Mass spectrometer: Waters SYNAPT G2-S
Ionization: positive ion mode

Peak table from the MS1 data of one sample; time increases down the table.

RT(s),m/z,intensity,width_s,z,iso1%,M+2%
1634,445.081,6.2e2,13,-,-,-
1635,466.504,7.9e2,23,-,-,-
1635,661.534,7.5e2,11,1,46,-
1636,343.296,8.2e2,22,-,-,-
1636,356.071,6.9e2,5,-,-,-
1637,538.163,6.9e2,4,-,-,-
1637,452.490,6.1e2,21,-,-,-
1638,689.195,9.3e2,14,-,-,-
1638,527.478,7.6e2,24,-,-,-
1638,537.165,7.3e2,15,-,-,-
1639,695.538,1.1e3,11,1,36,-
1639,329.315,7.1e2,1,-,-,-
1639,300.289,5.9e2,23,-,-,-
1639,429.086,7.0e2,15,-,-,-
1639,442.303,6.6e2,14,-,-,-
1639,685.546,5.9e2,5,-,-,-
1640,372.064,1.1e3,25,-,-,-
1640,687.570,6.3e2,12,-,-,-
1640,313.041,6.2e2,20,-,-,-
1642,816.690,1.2e3,8,-,-,-
1642,787.668,9.0e2,4,-,-,-
1644,695.532,9.5e2,5,-,-,-
1644,227.198,6.7e2,4,-,-,-
1644,253.143,6.1e2,6,-,-,-
1645,457.274,9.0e2,6,-,-,-
1646,687.558,8.5e2,4,-,-,-
1646,814.680,1.1e3,9,-,-,-
1646,813.672,1.0e3,4,-,-,-
1646,661.540,8.2e2,2,-,-,-
1647,198.992,6.7e2,7,-,-,-
1647,305.304,6.7e2,7,-,-,-
1647,695.543,7.0e2,3,-,-,-
1649,692.578,7.8e2,2,-,-,-
1649,604.604,6.9e2,3,-,-,-
1649,480.523,6.0e2,5,-,-,-
1650,835.227,9.7e2,4,-,-,-
1650,356.070,8.6e2,3,-,-,-
1650,813.693,7.0e2,12,-,-,-
1650,373.062,6.7e2,19,-,-,-
1650,537.164,6.4e2,5,-,-,-
1651,457.269,1.1e3,21,1,24,-
1651,788.670,6.1e2,9,-,-,-
1651,394.346,6.0e2,6,-,-,-
1651,801.684,1.1e3,3,1,69,-
1651,611.174,1.1e3,3,-,-,-
1651,689.198,9.5e2,11,-,-,-
1651,481.815,9.0e2,48,-,-,-
1651,695.536,1.0e3,8,-,-,-
1653,685.552,7.3e2,6,-,-,-
1653,531.515,6.1e2,9,-,-,-
1656,464.358,7.1e2,24,-,-,-
1656,673.558,6.6e2,10,-,-,-
1657,533.528,7.1e2,9,-,-,-
1659,787.663,1.1e3,16,-,-,-
1659,469.316,6.1e2,10,-,-,-
1659,695.529,9.4e2,3,1,71,-
1659,357.014,7.5e2,5,-,-,-
1660,687.548,6.8e2,5,-,-,-
1660,286.311,7.0e2,17,-,-,-
1661,370.350,7.7e2,2,-,-,-
1661,494.500,6.0e2,10,-,-,-
1661,371.326,6.3e2,4,-,-,-
1662,361.364,9.0e2,11,-,-,-
1662,657.582,8.3e2,3,-,-,-
1662,710.597,7.2e2,4,-,-,-
1662,341.018,6.7e2,15,-,-,-
1662,413.265,9.2e2,10,-,-,-
1662,836.232,7.5e2,6,-,-,-
1662,814.690,6.5e2,5,-,-,-
1662,692.586,1.0e3,19,-,-,-
1662,486.502,7.3e2,10,-,-,-
1662,150.113,7.0e2,13,-,-,-
1662,802.690,6.3e2,3,-,-,-
1663,682.593,9.2e2,5,-,-,-
1663,479.512,1.3e3,3,-,-,-
1664,787.668,1.2e3,4,-,-,-
1664,673.549,8.9e2,11,-,-,-
1664,814.680,8.0e2,7,-,-,-
1664,305.303,7.3e2,25,-,-,-
1664,515.538,6.5e2,16,-,-,-
1664,816.687,7.0e2,2,-,-,-
1664,817.704,6.6e2,7,-,-,-
1664,338.337,6.2e2,8,-,-,-
1665,480.485,9.2e2,12,-,-,-
1665,703.537,7.1e2,1,-,-,-
1665,370.355,1.1e3,13,-,-,-
1665,712.517,9.8e2,2,-,-,-
1665,663.451,7.1e2,2,-,-,-
1665,657.589,6.7e2,3,-,-,-
1665,340.359,6.4e2,8,-,-,-
1666,227.198,7.4e2,3,-,-,-
1666,235.170,6.8e2,4,-,-,-
1666,787.656,6.3e2,5,-,-,-
1666,338.342,6.0e2,16,-,-,-
1668,501.499,8.3e2,11,-,-,-
1668,442.301,5.9e2,11,-,-,-
1672,237.081,1.0e3,5,-,-,-
1672,527.478,9.2e2,14,-,-,-
1672,816.712,7.7e2,4,-,-,-
1672,687.209,9.1e2,3,-,-,-
